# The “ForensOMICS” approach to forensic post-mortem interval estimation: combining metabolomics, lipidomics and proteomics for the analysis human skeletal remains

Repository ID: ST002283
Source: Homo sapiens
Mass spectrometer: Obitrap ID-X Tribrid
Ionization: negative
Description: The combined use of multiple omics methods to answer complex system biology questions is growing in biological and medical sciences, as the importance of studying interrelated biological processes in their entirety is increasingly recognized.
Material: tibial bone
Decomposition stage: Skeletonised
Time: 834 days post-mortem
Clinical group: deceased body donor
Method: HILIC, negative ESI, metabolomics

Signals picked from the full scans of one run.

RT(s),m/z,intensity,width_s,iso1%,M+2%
85,561.301,5.8e4,13,-,-
86,648.368,4.5e4,12,54,56
86,641.373,4.4e4,8,-,-
87,416.281,1.9e5,7,-,-
87,692.536,7.0e4,7,-,-
87,354.029,3.7e4,10,-,-
88,625.447,4.7e4,7,49,-
88,377.299,4.5e4,8,-,-
88,375.256,4.1e4,6,-,-
89,421.297,1.6e5,7,20,-
89,691.534,1.4e5,7,-,-
89,569.334,1.1e5,6,38,-
89,405.302,9.7e4,7,28,-
89,511.173,8.9e4,8,-,-
89,527.287,6.3e4,6,-,-
89,417.284,5.7e4,7,-,-
89,763.573,5.4e4,5,39,-
89,730.436,5.2e4,7,55,-
89,451.308,4.9e4,9,46,-
89,369.083,4.8e4,9,-,-
89,422.111,4.6e4,7,-,-
89,421.278,4.5e4,8,-,-
89,469.126,4.3e4,8,-,-
89,536.197,4.2e4,7,-,-
89,572.341,3.6e4,6,32,-
89,463.325,3.6e4,6,-,-
89,493.357,1.1e5,7,26,-
89,420.320,6.2e4,7,-,-
89,377.242,5.7e4,6,-,-
89,805.620,4.5e4,5,52,-
89,600.373,4.2e4,8,50,-
91,395.263,1.2e5,10,-,-
91,438.287,6.7e4,12,-,-
92,873.606,4.6e4,6,-,-
92,654.345,3.6e4,5,-,-
92,370.074,1.2e5,7,-,-
92,798.423,4.8e4,5,-,-
92,1110.520,4.0e4,5,-,-
93,701.243,4.1e4,3,-,-
93,1025.487,4.1e4,3,-,-
93,1089.502,4.1e4,3,-,-
93,432.992,4.0e4,5,-,-
93,407.167,1.0e5,6,-,-
93,519.297,4.5e4,5,-,-
93,1096.504,4.4e4,5,-,-
93,414.117,4.0e4,5,-,-
94,473.253,2.0e5,6,36,-
94,355.110,1.0e5,5,-,-
94,1077.395,5.5e4,4,-,-
94,1012.482,5.2e4,2,-,-
94,640.328,4.6e4,5,-,-
94,455.151,4.6e4,4,-,-
94,1137.539,4.6e4,6,-,-
94,1032.986,4.4e4,5,-,-
94,1010.467,4.4e4,6,-,-
94,991.358,4.4e4,2,-,-
94,885.405,3.9e4,6,-,-
94,483.326,3.6e4,5,-,-
94,1112.506,3.6e4,3,-,-
95,537.157,1.4e5,4,-,-
95,364.966,9.0e4,5,-,-
95,733.251,8.6e4,4,-,-
95,647.214,7.5e4,4,-,-
95,1068.485,6.9e4,4,-,-
95,891.428,6.5e4,5,-,-
95,819.287,5.8e4,5,-,-
95,442.142,5.7e4,4,-,-
95,1088.500,5.6e4,4,-,-
95,1055.481,5.0e4,5,90,-
95,905.323,4.5e4,4,-,-
95,819.433,4.3e4,3,-,-
95,760.523,4.3e4,5,-,-
95,840.469,4.2e4,5,-,-
95,604.184,3.7e4,6,-,-
95,996.477,7.1e4,5,-,-
95,898.412,6.4e4,5,-,-
95,1020.475,6.2e4,6,-,-
95,668.361,5.2e4,5,-,-
95,868.412,5.0e4,3,-,-
95,1108.506,5.0e4,4,-,-
95,454.228,3.7e4,4,-,-
96,909.447,1.3e5,5,-,-
96,487.305,1.3e5,7,-,-
96,629.204,9.0e4,3,-,-
96,1069.496,8.5e4,5,-,-
96,1136.535,7.2e4,6,-,-
96,973.348,6.7e4,3,-,-
96,523.235,5.3e4,7,-,-
96,594.323,4.9e4,4,-,-
96,518.300,1.7e5,7,-,-
96,595.274,1.5e5,8,43,-
96,386.967,1.5e5,5,-,-
96,801.276,1.4e5,4,-,-
96,908.444,1.2e5,3,-,-
96,579.161,1.2e5,8,-,-
96,925.441,1.1e5,7,-,-
96,796.404,9.7e4,3,-,-
96,473.289,8.3e4,7,-,-
96,894.431,8.3e4,3,-,-
96,1040.480,7.8e4,3,-,-
96,940.437,7.7e4,3,-,-
96,1046.518,7.6e4,5,-,-
96,1124.528,7.6e4,3,-,-
96,461.152,7.6e4,3,-,-
96,1053.497,7.4e4,3,-,-
96,887.312,7.0e4,4,82,-
96,1077.501,6.9e4,5,73,-
96,848.385,5.9e4,3,-,-
96,619.258,5.8e4,5,-,-
96,791.331,4.6e4,3,-,-
97,637.323,1.7e5,10,-,-
97,661.242,1.4e5,2,-,-
97,852.425,6.1e4,5,-,-
98,525.302,2.0e5,6,-,-
98,638.237,1.4e5,2,-,-
98,553.186,1.2e5,3,-,-
98,582.250,1.1e5,3,-,-
98,515.210,1.0e5,5,-,-
98,764.354,1.0e5,7,-,-
98,918.429,9.2e4,4,-,-
98,625.295,9.1e4,2,-,-
98,601.247,9.0e4,5,-,-
98,828.390,8.5e4,5,-,-
98,930.429,6.5e4,6,-,-
98,882.417,5.2e4,7,-,-
98,421.297,2.1e5,3,-,-
98,496.164,1.9e5,3,-,-
98,604.221,1.7e5,3,-,-
98,611.225,1.7e5,3,-,-
98,482.148,1.5e5,2,-,-
98,527.208,1.5e5,2,-,-
98,666.268,1.4e5,2,-,-
98,465.174,1.3e5,5,-,-
98,736.362,1.3e5,8,-,-
98,624.260,1.3e5,2,-,-
98,610.244,1.2e5,3,-,-
98,517.239,1.2e5,6,-,-
98,695.335,1.2e5,6,-,-
98,524.159,1.1e5,3,-,-
98,693.318,1.1e5,2,-,-
98,511.214,1.0e5,6,-,-
98,640.252,1.0e5,2,-,-
98,889.405,9.7e4,6,-,-
98,668.284,9.6e4,2,-,-
98,403.286,9.6e4,3,-,-
98,584.266,9.5e4,5,-,-
98,636.259,9.5e4,3,-,-
98,645.244,9.4e4,4,-,-
98,621.296,9.3e4,4,-,-
98,764.393,8.6e4,6,-,-
98,652.254,8.5e4,2,-,-
98,551.206,8.4e4,4,-,-
98,752.355,8.0e4,3,-,-
98,808.380,7.7e4,4,-,-
98,635.278,7.7e4,4,-,-
98,555.313,7.6e4,7,-,-
98,537.114,6.7e4,3,-,-
98,499.214,6.6e4,4,-,-
98,633.297,6.5e4,8,-,-
98,429.174,6.2e4,5,-,-
98,727.344,5.5e4,6,-,-
98,805.383,4.8e4,5,-,-
99,484.164,2.0e5,3,-,-
99,547.250,2.0e5,8,-,-
99,667.304,1.9e5,6,-,-
99,710.312,1.9e5,6,-,-
99,465.208,1.9e5,5,-,-
99,498.179,1.8e5,4,-,-
99,567.238,1.8e5,4,-,-
99,411.111,1.8e5,3,-,-
99,677.323,1.8e5,8,-,-
99,541.222,1.7e5,4,-,-
99,526.174,1.6e5,3,-,-
99,540.190,1.6e5,4,-,-
99,786.377,1.6e5,7,-,-
99,439.193,1.5e5,5,-,-
99,513.229,1.5e5,4,-,-
99,425.127,1.5e5,3,-,-
99,568.271,1.5e5,5,-,-
99,457.153,1.5e5,2,-,-
99,609.248,1.5e5,3,-,-
99,526.208,1.4e5,5,-,-
99,564.276,1.4e5,5,-,-
99,651.308,1.4e5,5,-,-
99,555.238,1.4e5,4,-,-
99,623.315,1.4e5,8,-,-
99,455.225,1.4e5,4,-,-
99,569.255,1.3e5,4,-,-
99,638.274,1.3e5,3,-,-
99,597.248,1.3e5,3,-,-
99,554.204,1.3e5,4,-,-
99,595.232,1.3e5,4,-,-
99,538.261,1.3e5,6,-,-
99,594.287,1.3e5,8,-,-
99,697.313,1.2e5,3,-,-
99,481.203,1.2e5,4,-,-
99,540.277,1.2e5,5,-,-
99,667.340,1.2e5,6,-,-
99,468.169,1.1e5,4,-,-
99,816.387,1.1e5,6,-,-
99,665.290,1.1e5,6,-,-
99,653.326,1.1e5,11,-,-
99,610.282,1.1e5,6,-,-
99,542.206,1.1e5,2,-,-
99,695.297,1.1e5,3,-,-
99,654.270,1.1e5,3,-,-
99,821.415,1.1e5,4,-,-
99,567.200,1.0e5,2,-,-
99,710.349,1.0e5,5,-,-
99,681.319,9.8e4,5,-,-
99,734.346,9.7e4,6,-,-
99,552.242,9.5e4,3,-,-
99,575.245,9.4e4,5,-,-
99,722.345,9.0e4,4,-,-
99,565.221,8.2e4,3,-,-
99,452.176,8.0e4,4,-,-
99,719.333,8.0e4,8,-,-
99,1027.485,7.7e4,5,-,-
99,703.304,6.9e4,4,-,-
99,526.264,6.5e4,4,-,-
99,579.238,6.5e4,6,-,-
99,522.179,6.3e4,4,-,-
99,682.355,6.1e4,4,-,-
99,583.343,6.1e4,6,-,-
99,509.234,2.0e5,5,-,-
99,496.200,2.0e5,4,-,-
99,399.148,1.9e5,4,-,-
99,385.132,1.8e5,2,-,-
99,484.201,1.7e5,3,32,-
99,566.292,1.7e5,4,-,-
99,439.142,1.7e5,3,-,-
99,499.250,1.7e5,6,-,-
99,411.148,1.6e5,3,-,-
99,524.247,1.5e5,4,-,-
99,441.209,1.5e5,5,-,-
99,554.257,1.5e5,5,-,-
99,495.219,1.4e5,6,-,-
99,471.220,1.4e5,5,-,-
99,410.166,1.3e5,5,-,-
99,679.340,1.3e5,6,-,-
99,510.216,1.2e5,2,-,-
99,580.271,1.2e5,7,-,-
99,485.235,1.2e5,6,-,-
99,738.378,1.2e5,9,-,-
99,709.352,1.2e5,7,-,-
99,665.324,1.1e5,6,-,-
99,525.229,1.1e5,6,-,-
99,428.176,1.1e5,4,-,-
99,598.282,1.1e5,8,-,-
99,556.274,1.1e5,6,-,-
99,584.302,1.0e5,5,-,-
99,368.156,1.0e5,5,-,-
99,724.360,1.0e5,4,-,-
99,675.311,1.0e5,4,-,-
99,566.256,1.0e5,8,-,-
99,694.351,1.0e5,8,-,-
99,756.317,9.6e4,8,-,-
99,606.323,9.5e4,5,-,-
99,635.316,9.5e4,7,-,-
99,554.293,9.4e4,7,-,-
99,663.312,8.9e4,4,-,-
99,637.291,8.5e4,9,-,-
99,451.229,8.5e4,6,-,-
99,649.329,8.3e4,8,-,-
99,357.140,8.1e4,7,-,-
99,720.366,7.8e4,7,-,-
99,740.393,7.6e4,4,-,-
99,705.321,7.5e4,3,-,-
99,533.233,6.9e4,6,-,-
99,771.366,6.6e4,6,-,-
99,607.285,6.6e4,5,-,-
99,765.387,5.3e4,6,-,-
100,412.182,2.1e5,4,-,-
100,442.192,1.9e5,4,31,-
100,541.261,1.7e5,5,49,-
100,370.171,1.6e5,6,31,-
100,527.245,1.6e5,6,-,-
100,382.171,1.5e5,7,-,-
100,468.207,1.5e5,6,-,-
100,408.187,1.5e5,6,-,-
100,624.297,1.4e5,6,-,-
100,570.287,1.4e5,5,-,-
100,483.219,1.3e5,6,-,-
100,454.192,1.3e5,4,-,-
100,548.018,1.3e5,3,-,-
100,470.185,1.3e5,3,-,-
100,663.345,1.3e5,9,-,-
100,711.367,1.3e5,5,50,-
100,654.308,1.2e5,4,56,-
100,529.261,1.2e5,3,-,-
100,851.425,1.2e5,8,-,-
100,453.158,1.2e5,4,-,-
100,697.350,1.1e5,4,-,-
100,598.015,1.1e5,3,-,-
100,639.309,1.1e5,5,-,-
100,581.254,1.1e5,5,-,-
100,398.166,1.0e5,4,-,-
100,626.313,1.0e5,6,-,-
100,515.245,1.0e5,5,-,-
100,551.244,9.5e4,6,-,-
100,407.168,9.5e4,4,-,-
100,550.261,9.2e4,5,-,-
100,440.176,9.1e4,6,-,-
100,522.267,8.8e4,5,-,-
100,581.353,8.7e4,4,-,-
100,356.192,8.6e4,4,-,-
100,394.207,8.1e4,8,-,-
100,465.244,8.1e4,5,-,-
100,498.217,7.7e4,4,-,-
100,576.275,5.9e4,6,-,-
100,760.364,5.7e4,6,-,-
100,428.213,2.1e5,5,-,-
100,495.255,2.1e5,7,-,-
100,456.207,1.9e5,6,-,-
100,481.240,1.8e5,9,-,-
100,469.240,1.8e5,6,-,-
100,414.197,1.7e5,6,-,-
100,490.228,1.6e5,8,-,-
100,368.192,1.5e5,6,-,-
100,384.187,1.4e5,4,-,-
100,363.142,1.3e5,5,-,-
100,493.240,1.3e5,7,-,-
100,354.176,1.3e5,4,-,-
100,622.354,1.2e5,8,-,-
100,400.182,1.2e5,5,-,-
100,622.318,1.1e5,9,-,-
100,424.181,1.1e5,6,-,-
100,483.255,1.1e5,6,-,-
100,439.229,1.0e5,4,-,-
100,453.245,1.0e5,6,-,-
100,514.249,1.0e5,5,-,-
100,353.230,9.3e4,5,-,-
100,385.171,9.2e4,6,-,-
100,425.215,9.0e4,5,-,-
100,427.180,8.8e4,7,-,-
100,600.296,8.2e4,5,-,-
100,544.311,8.1e4,6,-,-
100,583.269,7.6e4,4,-,-
100,401.166,7.0e4,2,-,-
100,614.315,6.8e4,5,-,-
100,480.207,6.6e4,4,-,-
100,655.341,6.2e4,9,-,-
100,705.356,5.5e4,5,-,-
100,457.241,5.4e4,4,-,-
101,681.355,2.0e5,5,-,-
101,552.277,1.7e5,7,-,-
101,442.228,1.7e5,6,-,-
101,555.276,1.7e5,5,-,-
101,527.281,1.7e5,6,40,-
101,513.266,1.6e5,6,-,-
101,470.223,1.5e5,7,-,-
101,596.302,1.4e5,8,-,-
101,539.244,1.4e5,5,-,-
101,608.303,1.3e5,7,37,-
101,380.192,1.2e5,6,-,-
101,604.109,1.2e5,3,-,-
101,436.218,1.2e5,8,-,-
101,444.208,1.2e5,7,-,-
101,500.233,1.1e5,4,-,-
101,353.145,1.1e5,4,-,-
101,366.176,1.1e5,6,-,-
101,400.218,1.1e5,5,-,-
101,535.250,1.0e5,8,-,-
101,521.234,1.0e5,5,-,-
101,381.176,1.0e5,7,-,-
101,651.344,9.7e4,13,-,-
101,397.170,9.0e4,6,-,-
101,352.161,8.6e4,5,-,-
101,371.155,8.4e4,5,-,-
101,656.085,8.3e4,5,-,-
101,578.292,8.2e4,6,-,-
101,356.106,8.2e4,4,-,-
101,592.309,7.9e4,11,-,-
101,489.265,7.8e4,6,-,-
101,415.181,7.7e4,5,-,-
101,467.261,7.4e4,5,-,-
101,511.231,7.0e4,6,-,-
101,458.986,6.8e4,4,-,-
101,386.202,6.7e4,11,-,-
101,378.176,6.6e4,11,-,-
101,352.197,6.4e4,4,-,-
101,612.332,6.2e4,9,-,-
101,455.173,5.8e4,4,-,-
101,359.112,5.7e4,4,-,-
101,459.183,5.5e4,5,-,-
101,561.264,5.3e4,4,-,-
102,355.160,2.1e5,6,-,-
102,497.271,2.0e5,5,33,-
102,438.197,1.8e5,7,-,-
102,509.271,1.7e5,9,-,-
102,369.176,1.6e5,8,-,-
102,430.228,1.5e5,4,-,-
102,380.974,1.4e5,5,-,-
102,539.281,1.4e5,8,-,-
102,453.208,1.3e5,6,-,-
102,605.109,1.2e5,5,-,-
102,448.218,1.2e5,2,-,-
102,416.213,1.2e5,5,-,-
102,382.207,1.2e5,6,-,-
102,523.286,1.1e5,6,-,-
